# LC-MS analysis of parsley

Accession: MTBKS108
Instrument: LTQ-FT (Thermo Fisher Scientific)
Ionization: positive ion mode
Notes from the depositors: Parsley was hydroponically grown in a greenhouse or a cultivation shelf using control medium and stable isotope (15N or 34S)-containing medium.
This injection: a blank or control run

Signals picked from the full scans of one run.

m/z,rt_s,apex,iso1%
739.5805,6085,1.8e3,-
448.2584,6085,1.8e3,-
420.2612,6085,1.5e3,-
410.7984,6085,1.5e3,-
452.3388,6085,1.5e3,-
920.8429,6087,2.0e3,-
584.4768,6087,1.4e3,-
788.5902,6087,1.3e3,-
699.6200,6087,1.1e3,-
422.2977,6087,1.1e3,-
442.0155,6089,3.1e3,-
399.3963,6089,2.1e3,-
641.5567,6089,1.1e3,-
328.2761,6092,2.6e3,-
536.2760,6092,2.3e3,-
326.3064,6092,2.2e3,-
450.2719,6092,1.6e3,-
653.5939,6092,1.5e3,-
336.3155,6092,1.3e3,-
494.5685,6092,1.1e3,-
509.4074,6094,3.0e3,-
385.3805,6094,2.5e3,-
1265.1483,6094,2.1e3,-
554.4658,6094,2.1e3,-
471.3708,6094,1.9e3,-
650.6307,6094,1.9e3,-
613.8830,6094,1.8e3,-
1286.1323,6094,1.7e3,-
721.5698,6094,1.5e3,-
654.5441,6094,1.3e3,-
522.5994,6094,1.3e3,-
523.8579,6094,1.1e3,-
669.5359,6094,1.1e3,-
667.5631,6097,2.9e3,-
401.2920,6097,2.5e3,-
672.6260,6097,2.1e3,-
752.5559,6097,1.9e3,-
1004.9005,6097,1.5e3,-
1012.8932,6097,1.4e3,-
1118.8602,6097,1.4e3,-
